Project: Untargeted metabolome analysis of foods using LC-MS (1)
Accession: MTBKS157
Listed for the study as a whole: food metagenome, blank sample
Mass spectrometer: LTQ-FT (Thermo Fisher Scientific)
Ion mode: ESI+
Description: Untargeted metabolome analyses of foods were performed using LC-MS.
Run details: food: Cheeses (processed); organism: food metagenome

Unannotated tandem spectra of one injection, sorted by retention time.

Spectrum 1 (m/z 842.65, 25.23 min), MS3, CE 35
344.3039:32 369.0783:25 467.4127:100 468.2098:24 535.3584:17 582.4133:22 583.2299:13 584.4216:34 585.6929:82 597.2268:8 601.0393:49 693.6351:28 696.3689:55 711.2804:67 714.5598:44 723.9573:36 729.6714:19 824.7596:59 825.6094:5

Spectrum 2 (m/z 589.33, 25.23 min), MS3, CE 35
282.1963:4 284.4225:6 299.1458:4 319.2137:5 326.1371:3 327.4166:6 340.9074:5 346.2627:25 347.2115:19 357.9754:15 359.2340:19 413.0993:3 440.8047:4 458.2316:10 476.1995:5 507.4646:4 508.9186:5 535.2983:22 543.1693:17 553.2159:47 561.2538:10 571.2674:100

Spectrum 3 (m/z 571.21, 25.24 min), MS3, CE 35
181.3115:5 216.0568:4 244.2745:6 327.9805:4 346.4205:5 347.0380:8 356.1625:6 358.2096:12 359.1685:4 395.2850:5 424.0264:8 440.2538:9 441.0692:11 457.4055:15 458.2292:11 525.3255:15 526.2580:9 534.2517:16 535.2980:25 543.0901:35 552.4471:67 553.4302:100

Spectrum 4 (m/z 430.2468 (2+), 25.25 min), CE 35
243.0953:1 338.8247:3 346.9351:2 347.5421:4 356.1068:6 364.9830:5 373.7550:4 403.7350:2 407.4226:3 412.1888:2 413.0875:8 413.7980:2 421.9589:100 485.3585:2 582.3873:2 599.3979:3 602.4449:3 711.5162:2 713.6017:1 728.5578:2 731.4689:11 732.5867:4

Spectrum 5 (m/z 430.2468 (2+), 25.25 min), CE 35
324.5895:2 333.4055:3 338.5328:2 347.2953:5 356.1797:5 356.9264:2 364.9924:6 373.7477:5 403.9847:3 407.4906:4 413.0366:12 413.9507:2 421.9509:100 422.9226:7 485.4427:2 582.2906:2 599.4708:2 602.4709:2 711.4969:2 728.4855:3 731.5456:9 732.4611:3

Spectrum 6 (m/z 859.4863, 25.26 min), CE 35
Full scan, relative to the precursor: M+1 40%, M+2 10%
386.3374:14 453.9026:9 467.4830:41 471.3917:9 485.2895:22 565.3933:10 581.7246:16 582.5353:28 599.4808:29 600.4633:25 602.4782:40 710.5136:24 711.4919:31 713.4826:20 728.5327:82 731.5339:58 746.5356:21 813.4464:8 823.3785:8 824.5951:9 841.6252:79 842.6291:100

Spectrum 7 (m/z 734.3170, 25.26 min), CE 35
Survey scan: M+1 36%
345.9827:4 358.2526:6 359.1404:9 457.1671:13 458.2333:16 475.2347:6 476.3304:10 505.1796:6 535.0892:5 543.1849:5 552.3081:6 553.1713:21 560.3735:5 561.3579:10 570.3162:21 571.2540:60 588.3964:47 589.3444:100 699.5084:8 716.6276:10 717.3807:17 718.2488:5

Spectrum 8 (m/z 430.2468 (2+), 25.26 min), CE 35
217.1253:1 244.1028:1 347.5033:6 356.0945:5 356.7456:4 365.0337:4 365.7570:1 374.1548:5 407.7307:2 413.1641:6 413.9375:4 422.1863:100 422.9358:15 583.3541:1 599.5624:2 602.5209:2 603.6120:2 713.4752:1 729.4943:2 731.4632:6 732.5054:9 733.5501:2

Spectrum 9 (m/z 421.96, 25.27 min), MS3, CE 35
240.3015:3 241.0868:3 243.0938:2 276.2765:3 324.9303:13 329.7454:3 334.0820:4 338.7584:15 339.4224:5 342.3210:7 347.4070:16 356.1675:9 356.8343:11 365.2570:19 381.4385:5 390.2157:5 395.2165:10 398.8380:6 399.4579:4 404.0330:11 413.1408:100 413.8746:23

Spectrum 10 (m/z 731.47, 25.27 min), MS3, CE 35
326.3214:3 357.4708:5 369.1548:3 436.1272:5 439.3088:3 450.4570:3 453.2298:3 519.1464:6 536.4699:3 546.5021:4 547.3290:11 564.1168:7 564.9584:3 582.3504:16 583.4670:10 600.3389:15 650.8644:4 678.1870:3 696.7184:4 697.8075:4 713.5495:100 714.5786:5

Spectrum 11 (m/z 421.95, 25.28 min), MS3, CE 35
241.0573:5 243.1130:8 244.2422:6 276.1940:6 324.9087:26 325.7930:6 338.9398:25 342.2670:6 347.5753:28 356.4429:21 357.2794:3 365.3412:46 369.4771:5 375.1404:4 381.2547:15 390.6578:4 395.1547:10 395.8806:8 399.1380:30 404.2061:19 412.9254:94 413.6154:100

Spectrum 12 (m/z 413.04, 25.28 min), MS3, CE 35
129.0911:2 243.1405:3 258.2406:8 269.0916:3 269.9063:11 283.7692:5 310.5079:5 321.2065:6 339.0167:7 340.3392:11 347.6248:9 348.3089:3 356.0341:7 356.9078:13 381.1122:18 389.0885:2 390.2168:15 391.3604:3 395.0623:16 395.9707:14 398.8749:3 404.4348:100

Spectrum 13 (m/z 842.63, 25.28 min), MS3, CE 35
369.2329:10 457.7739:8 467.2310:22 468.3147:23 511.3969:36 582.2206:9 585.4465:55 590.4220:20 602.4908:10 658.4627:5 676.5063:14 693.2632:5 696.2434:12 696.8801:24 711.5711:100 714.5175:52 725.5390:10 729.4960:43 806.4838:17 807.8054:7 824.6483:53 825.4410:23

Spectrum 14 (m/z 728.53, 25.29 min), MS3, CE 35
226.9270:7 408.5138:7 409.6625:9 427.1947:7 429.9038:7 433.4159:6 453.5079:8 467.4099:9 483.6096:11 501.3004:9 547.5565:10 555.4119:8 582.4979:9 600.4890:33 629.6586:6 658.6172:10 665.6132:10 675.6923:7 683.4342:9 693.6965:29 710.5135:100 711.5773:34

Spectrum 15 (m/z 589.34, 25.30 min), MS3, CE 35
245.0963:6 282.1160:2 285.0889:3 301.2753:7 328.0846:1 338.9825:14 344.2416:3 346.3993:8 347.1309:13 359.2943:11 389.0370:1 412.0023:3 438.3829:12 442.3307:11 456.3801:10 535.2024:19 553.3925:28 560.4824:7 570.1063:2 571.1706:100 571.7917:3

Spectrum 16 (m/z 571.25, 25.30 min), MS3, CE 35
226.2533:4 328.1155:5 347.3550:6 357.5338:6 358.2212:7 359.3358:7 395.4004:5 424.1343:14 439.2047:6 440.2252:4 441.3674:6 442.1913:9 451.8798:4 457.1414:14 458.2662:19 524.2701:5 526.3707:12 535.3284:14 542.3679:12 543.2453:6 552.3015:53 553.2574:100

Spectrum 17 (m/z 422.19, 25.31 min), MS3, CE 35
243.0598:8 244.0046:8 276.4573:7 291.8246:4 324.9721:27 339.0161:32 340.0079:4 342.5543:11 347.6028:32 348.3689:9 356.2369:9 356.9690:8 365.2077:24 365.8955:29 390.4817:10 395.7736:8 398.8056:13 399.4515:25 404.8043:11 413.1814:100 413.7923:77 414.5840:10

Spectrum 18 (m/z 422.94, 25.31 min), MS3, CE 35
240.2211:2 241.2395:2 285.1740:2 316.3659:2 325.1745:13 334.2514:3 338.9502:16 339.7833:3 342.8483:3 347.8502:31 356.6440:14 357.4456:2 365.6870:11 366.3832:5 381.8531:3 395.6218:8 396.3739:2 399.4425:18 404.6310:3 405.3502:2 413.6882:100 414.3305:13

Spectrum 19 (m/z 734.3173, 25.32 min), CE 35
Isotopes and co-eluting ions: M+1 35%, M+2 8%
245.0248:3 328.0971:3 346.1656:5 358.1284:8 412.3216:3 439.2285:2 441.3034:6 457.0942:18 475.2653:11 504.2054:7 525.2620:2 534.3375:5 542.7916:3 552.2648:17 560.2076:15 570.2938:79 588.2289:100 681.1021:3 698.5482:6 699.4114:4 716.3954:18 717.3349:2

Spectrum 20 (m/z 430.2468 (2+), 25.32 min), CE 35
243.1978:2 244.0694:2 333.1880:2 347.3955:4 356.1030:9 365.0289:10 373.9985:7 398.9651:3 404.0907:3 407.6212:5 412.8361:4 413.4947:7 421.8026:100 422.5156:43 582.4589:2 599.5162:3 600.4296:2 602.4167:4 711.5281:2 712.5723:2 731.4864:15 732.4561:6

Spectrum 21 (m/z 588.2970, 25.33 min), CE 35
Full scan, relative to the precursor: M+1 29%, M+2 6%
213.1039:4 226.0815:9 244.0859:26 327.2195:9 343.2258:3 358.2402:8 359.2411:11 376.2913:43 385.2145:5 411.3174:4 428.3093:12 438.2225:3 439.2433:14 456.2384:100 489.2501:3 500.2679:5 501.5241:3 536.1069:4 553.2733:7 554.3159:6 570.3777:20 571.3831:52

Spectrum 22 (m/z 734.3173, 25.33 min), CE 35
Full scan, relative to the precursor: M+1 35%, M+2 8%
358.1573:14 359.0899:7 457.0642:12 458.2403:12 475.2038:14 476.1431:10 504.3031:5 505.3592:5 535.3065:4 543.2991:6 552.1962:5 553.3636:15 560.3205:5 561.3488:13 570.2350:37 571.2947:61 588.2090:49 589.2642:100 699.4807:6 716.3531:4 717.3344:23 718.3436:7

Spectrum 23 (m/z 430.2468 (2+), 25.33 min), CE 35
217.1745:5 240.2415:2 347.4855:4 356.1726:5 357.0499:3 364.7285:2 365.5163:5 374.0769:7 399.0177:2 404.5476:2 407.9050:3 413.0731:8 413.8977:6 422.1335:100 422.9787:14 602.5045:2 603.4648:2 712.5208:2 713.4380:2 729.5331:2 731.3762:9 732.4666:8

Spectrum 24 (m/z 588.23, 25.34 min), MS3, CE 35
226.9809:3 298.0814:4 326.0855:4 328.0905:2 340.0117:2 344.3154:6 346.2310:22 358.2896:27 374.2040:1 410.5321:2 437.2657:11 441.2003:3 451.1816:2 455.2695:5 457.2131:10 459.2021:3 524.1345:3 534.3209:10 542.1657:4 552.3249:32 560.3570:5 570.3269:100

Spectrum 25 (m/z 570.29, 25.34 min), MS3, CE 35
244.6481:4 245.2822:7 326.2375:5 328.1727:11 340.0259:4 346.1218:5 356.2145:3 358.1419:25 374.2054:8 393.5615:2 405.5020:3 423.1448:10 428.6371:4 439.1700:10 441.3388:3 451.2276:4 457.1880:45 524.2733:15 525.3062:13 534.4017:28 542.1531:16 552.1953:100

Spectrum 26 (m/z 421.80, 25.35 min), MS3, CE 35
243.2337:4 276.1953:7 324.8629:21 333.8116:2 338.7297:16 339.3448:5 342.3499:3 347.3818:19 348.3578:4 356.1750:12 357.1599:9 365.2556:13 365.8700:5 369.4163:3 390.1725:9 390.8863:3 395.1056:3 398.7045:7 399.4599:3 404.6740:15 413.2132:100 413.8949:20

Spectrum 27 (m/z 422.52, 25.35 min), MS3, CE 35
185.1022:3 243.0926:5 315.7632:3 324.8334:16 334.0986:6 338.6244:17 339.3995:9 347.3968:19 348.6250:4 356.5378:18 365.5040:38 366.4081:7 369.4630:3 375.4131:3 395.3057:3 399.0998:24 399.8187:6 403.9787:8 404.7623:4 407.9475:4 413.1953:100 413.8846:52

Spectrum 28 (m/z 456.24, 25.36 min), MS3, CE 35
184.9868:6 198.2094:2 211.1681:4 213.1032:5 226.1047:42 228.0027:9 244.1205:100 314.9161:3 321.6442:2 324.6102:2 327.1313:8 340.3783:3 343.1497:33 357.1435:7 385.2032:20 393.1762:2 410.2808:6 411.1494:10 421.3352:3 428.3202:47 438.2238:23 439.1573:84

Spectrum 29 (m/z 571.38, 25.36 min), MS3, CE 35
244.1440:11 272.2246:6 324.1149:9 328.1147:6 341.4852:14 342.4203:7 358.4515:14 359.2235:56 438.1304:9 439.5002:8 455.3025:8 456.1210:7 458.2331:15 472.0010:9 482.0164:17 484.4752:7 508.2733:6 526.1580:22 536.0722:11 543.3012:24 553.2850:47 554.3120:100

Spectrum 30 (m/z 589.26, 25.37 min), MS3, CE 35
243.0333:4 299.4884:5 326.2207:6 329.1979:4 346.2913:11 347.1672:8 358.4230:12 359.0709:14 424.1752:5 438.2615:6 456.2510:7 457.0966:4 458.3221:12 524.1174:6 527.3361:4 534.6020:6 535.3470:8 545.9061:7 552.4635:12 553.2718:46 570.3668:49 571.2621:100

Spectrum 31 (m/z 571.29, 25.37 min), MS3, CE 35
213.2034:6 311.2626:8 327.3459:11 329.1862:7 346.2344:11 358.1358:13 359.3458:17 375.0448:15 424.4051:12 440.2999:13 440.9351:6 442.0736:9 457.4526:12 458.1274:19 486.0985:6 525.3297:7 526.1913:19 535.4033:25 543.3146:20 552.4061:7 553.3119:100 554.3227:7

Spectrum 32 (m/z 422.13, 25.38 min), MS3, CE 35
241.0524:3 243.2186:3 276.3380:5 315.6390:2 316.4144:2 324.8724:13 338.6763:16 339.3613:6 342.2031:3 347.4678:12 348.4681:6 356.2002:7 357.1653:5 365.4381:23 375.0763:2 390.4797:9 395.6159:5 398.9912:14 399.7791:3 404.5727:10 413.4084:100 414.3230:5

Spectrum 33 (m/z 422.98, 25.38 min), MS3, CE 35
225.2265:2 241.1727:5 243.1803:5 304.6137:5 316.7349:3 325.1565:30 339.3523:26 347.7205:34 348.4832:16 356.7938:12 357.4003:12 358.6248:3 365.3480:4 365.9837:15 374.6116:2 376.5841:3 395.6244:6 399.6637:13 404.6635:8 413.7359:100 414.5103:19 416.8261:3

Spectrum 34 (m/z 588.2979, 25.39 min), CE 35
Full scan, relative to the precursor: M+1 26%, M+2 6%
226.1424:8 244.1248:25 262.1490:3 327.2087:12 340.2485:2 343.2289:3 358.2332:5 359.2637:11 376.2221:33 385.1598:3 411.2197:4 428.2291:12 438.2051:2 439.1979:16 456.2072:100 489.2833:4 500.2571:5 536.3113:3 553.2994:8 554.3867:4 570.3289:24 571.2979:57

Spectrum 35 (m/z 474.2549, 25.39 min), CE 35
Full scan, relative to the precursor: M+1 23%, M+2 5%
201.0445:4 211.0061:4 229.1041:33 246.1697:100 296.1315:2 297.1246:4 314.0715:1 324.0641:31 342.1765:72 393.2302:1 410.2499:1 411.1198:1 435.4082:2 437.5332:2 438.2383:8 439.2692:13 456.1968:88 457.2858:13 466.0468:2

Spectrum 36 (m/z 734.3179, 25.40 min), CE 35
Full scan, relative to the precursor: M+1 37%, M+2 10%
245.0055:2 260.1871:3 326.1166:2 328.0709:1 346.1683:5 358.1591:9 412.2638:5 439.2352:2 441.2561:7 457.1592:14 475.2237:13 504.2630:8 525.2404:2 534.3276:2 542.2460:3 552.2997:14 560.2978:11 570.3023:73 588.2712:100 698.3046:7 699.3637:3 716.3415:14

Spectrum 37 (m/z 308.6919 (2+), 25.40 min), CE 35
133.0749:4 187.0191:11 215.1117:19 229.1235:5 249.9380:5 291.1848:4 292.8563:18 299.9472:100 300.8587:12 302.0384:7 338.3192:18 347.3799:4 380.7200:3 402.3260:63 403.2725:7 411.7154:14 484.3769:23 485.4819:8 503.4019:80 504.3350:12 513.3726:16 514.3570:4

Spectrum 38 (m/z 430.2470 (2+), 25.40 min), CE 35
217.1676:49 243.2552:2 324.9759:3 338.6930:2 347.5484:8 356.2155:8 357.0662:5 365.1277:6 366.0147:3 374.2872:7 399.2188:3 407.5080:2 408.1328:6 413.1649:25 413.9174:7 421.7677:29 422.4375:100 603.5967:3 729.4122:3 731.4307:6 732.3974:11 733.4861:4

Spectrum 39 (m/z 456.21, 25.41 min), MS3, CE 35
211.0374:5 213.0852:7 216.3056:3 226.1375:53 228.1738:9 229.1392:3 244.1417:87 296.8810:3 325.3748:5 326.1732:4 327.1859:20 343.2390:45 355.1049:3 357.2792:12 385.3044:14 393.3052:4 410.2868:3 411.1628:17 421.2028:9 428.2838:54 438.1887:18 439.3347:100

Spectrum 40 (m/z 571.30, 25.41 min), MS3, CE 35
226.1566:7 244.0801:13 265.3088:8 340.2393:13 341.2574:39 357.7112:10 358.6120:22 359.2588:57 438.2005:9 439.1871:7 455.2214:8 456.2686:17 458.0388:25 471.2570:11 472.2016:9 508.3103:11 525.1631:10 526.3698:19 536.2800:17 543.0942:7 553.3943:49 554.2703:100

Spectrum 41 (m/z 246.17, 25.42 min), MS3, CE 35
114.6587:1 132.9276:47 201.0086:1 211.1021:3 217.9230:1 228.0045:11 229.0886:100

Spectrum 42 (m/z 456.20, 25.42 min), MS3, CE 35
132.9762:9 228.1143:11 228.9645:8 246.1894:100 291.2702:3 296.1923:2 324.1855:20 355.7714:2 393.4128:4 410.5265:2 428.4890:2 438.1957:48 439.2025:37

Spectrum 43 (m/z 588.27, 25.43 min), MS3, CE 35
231.1636:2 243.2056:1 245.1135:2 326.2672:9 328.1257:3 346.1410:17 358.2349:22 412.3127:3 413.2591:2 423.1437:5 437.2512:9 438.6062:2 441.2842:3 450.5033:2 454.9544:4 457.1513:12 459.2032:5 534.4275:7 542.1901:10 552.3708:34 560.2997:4 570.2178:100

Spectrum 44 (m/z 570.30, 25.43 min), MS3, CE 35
226.9901:5 245.1066:6 292.0524:4 326.2123:6 328.0218:9 343.2465:4 346.1230:20 356.2119:7 358.2648:20 410.9717:5 423.2029:13 437.4985:7 438.3691:12 439.2702:13 441.4019:6 457.2941:35 465.6105:6 469.2379:5 524.8216:16 534.2323:12 542.2863:23 552.2702:100

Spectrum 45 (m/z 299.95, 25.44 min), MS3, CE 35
86.0633:4 187.1143:9 215.0592:19 219.7337:7 240.1161:2 243.5258:11 257.0445:2 257.6893:4 264.3193:4 269.1007:4 277.3944:15 278.3503:5 286.2896:9 291.3363:100 296.2980:1

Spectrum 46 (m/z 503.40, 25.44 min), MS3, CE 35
258.1908:3 354.1635:2 371.3334:6 372.2476:1 388.5656:1 414.5784:2 442.6123:2 459.4341:3 468.2403:2 469.3206:1 486.3649:100 487.3991:5

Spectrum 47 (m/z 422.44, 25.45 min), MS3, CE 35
243.1980:4 315.8996:7 324.7506:10 325.4548:6 333.9344:5 338.6101:11 339.2568:14 347.4876:23 348.3486:8 356.3903:14 357.1573:13 365.5699:22 369.1935:6 390.5268:9 395.6623:5 397.1274:3 399.0667:37 399.9093:5 400.5483:5 404.4039:8 413.2255:100 413.8556:58

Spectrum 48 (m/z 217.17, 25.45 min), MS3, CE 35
69.9833:88 115.9447:8 120.0981:6 130.0958:5 171.1700:3 199.0686:100

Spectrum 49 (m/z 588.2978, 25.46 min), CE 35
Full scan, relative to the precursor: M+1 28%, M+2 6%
213.0553:2 216.0987:2 226.0212:7 244.0208:22 327.0631:11 340.2078:2 343.2669:4 358.2036:6 359.2347:8 376.1226:34 385.2783:4 411.3776:4 428.2871:9 438.3936:4 439.2324:14 456.3071:100 489.3524:3 500.2360:5 553.2115:5 554.2731:5 570.4498:28 571.3340:46

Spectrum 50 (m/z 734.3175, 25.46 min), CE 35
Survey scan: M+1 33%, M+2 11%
245.0467:2 328.2075:2 346.2562:6 358.1769:10 412.1053:3 429.1260:2 439.1461:2 441.1661:3 457.0708:15 475.2607:14 504.1871:7 525.2014:3 534.3334:3 542.2547:3 552.2634:12 560.2535:15 570.1967:71 588.2392:100 698.3342:3 699.3607:3 716.2725:14 717.3668:3

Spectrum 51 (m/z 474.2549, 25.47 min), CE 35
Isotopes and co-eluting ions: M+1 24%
133.0778:1 211.0193:2 229.2072:23 246.1022:100 296.0416:4 297.1788:6 324.0652:26 342.1483:86 387.4073:1 392.9140:2 410.2519:1 438.1779:14 439.2480:12 456.2027:83 457.2548:10

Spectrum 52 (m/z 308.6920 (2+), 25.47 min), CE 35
132.8784:4 187.0840:8 215.1017:19 249.9221:3 291.2710:3 292.8040:7 296.4205:3 299.9775:100 301.9611:5 324.2502:3 338.2528:6 347.2896:5 371.2846:5 402.3330:57 403.3179:3 412.0589:4 484.3648:25 485.4559:7 486.4320:5 503.3997:81 504.4486:10 513.4787:15

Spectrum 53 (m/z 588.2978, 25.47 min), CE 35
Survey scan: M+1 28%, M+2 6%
226.0622:7 244.1108:21 327.2052:9 343.2039:4 358.2571:4 359.1805:7 376.2066:34 377.3206:7 385.2711:3 411.3664:3 428.2203:9 439.2555:9 440.2601:3 456.2253:100 457.2584:21 489.2609:4 500.2855:5 553.3065:6 554.2531:3 570.3676:19 571.3116:49 572.3043:12

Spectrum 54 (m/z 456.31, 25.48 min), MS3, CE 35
129.0249:1 185.1728:3 211.3452:2 213.0124:3 226.0269:46 228.1948:7 229.2260:2 244.1240:100 315.0405:3 326.0364:5 327.1729:15 342.1451:2 343.2499:40 357.0618:11 367.4274:5 385.2619:21 394.2476:3 411.3442:12 421.1801:5 428.1736:55 438.3697:35 439.3242:74

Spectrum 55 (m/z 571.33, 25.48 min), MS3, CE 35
244.0339:13 309.3224:7 324.1078:12 340.2517:9 341.2114:11 342.1108:7 357.6175:13 358.6976:28 359.3183:51 438.3738:12 439.3880:7 454.2276:8 456.3230:11 458.0202:21 472.3375:17 500.1877:9 508.3456:21 526.1415:11 536.1801:16 543.3563:14 553.2496:49 554.3522:100

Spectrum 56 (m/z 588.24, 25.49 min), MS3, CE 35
243.1104:2 245.2668:3 298.0942:6 326.1245:3 328.1807:5 338.1569:2 344.1489:9 346.1867:24 358.1396:20 412.0953:3 437.2175:3 439.1277:3 441.2646:6 455.2371:6 457.1932:8 459.3809:3 485.4641:2 534.1541:10 542.1478:4 552.2646:39 560.3106:7 570.2798:100

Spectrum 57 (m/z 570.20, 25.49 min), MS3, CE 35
227.3219:2 244.7496:3 326.0745:13 328.1790:6 346.2322:5 358.2313:11 421.4271:3 423.2385:6 437.3579:10 439.1853:9 441.2139:17 451.2331:7 457.1629:38 469.2449:4 485.2327:3 512.3981:3 524.0082:5 525.1752:14 534.2430:30 541.8141:5 542.4413:20 552.2311:100

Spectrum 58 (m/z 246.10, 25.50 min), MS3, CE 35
132.9507:57 211.1880:2 228.0909:14 229.1478:100

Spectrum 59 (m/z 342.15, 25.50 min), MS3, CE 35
192.9721:3 195.0730:3 201.0229:6 211.1501:8 229.0187:100 270.0511:2 270.8605:5 278.4753:1 295.9585:22 297.2390:30 314.3660:4 324.0271:90

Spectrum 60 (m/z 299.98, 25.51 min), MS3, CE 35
71.0975:1 86.0435:10 142.2187:3 187.3355:4 214.4970:3 215.1199:11 242.6771:5 243.6844:8 246.3734:3 248.7407:2 257.0536:11 261.0076:2 264.0030:2 277.1853:3 277.9068:4 286.3180:9 291.1796:100

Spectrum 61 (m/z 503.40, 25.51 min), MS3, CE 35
241.0628:2 258.3123:2 343.3913:2 354.1285:1 371.2505:5 388.4428:2 389.5075:3 442.2245:1 459.5060:2 468.3410:1 486.3542:100 487.4117:3

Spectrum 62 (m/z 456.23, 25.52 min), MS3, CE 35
181.1393:2 210.9365:1 213.0420:7 226.1632:63 228.1980:8 229.0600:4 244.0754:100 297.2889:2 314.6833:5 324.1001:1 325.5644:4 327.3185:9 343.2655:38 357.2917:7 385.1604:12 394.2392:2 410.3937:4 411.3515:14 421.1594:9 428.3093:36 438.3155:23 439.3269:91

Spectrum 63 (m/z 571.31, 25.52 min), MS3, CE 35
213.2085:9 226.1407:8 244.1342:11 324.2111:9 327.3288:6 340.2242:13 341.2811:32 357.9876:21 359.2002:63 438.1104:9 439.1619:8 441.0865:7 456.4882:22 457.4283:10 458.3580:13 472.1946:14 508.2372:16 525.3212:13 526.4302:9 536.3755:20 553.0995:67 554.3516:100
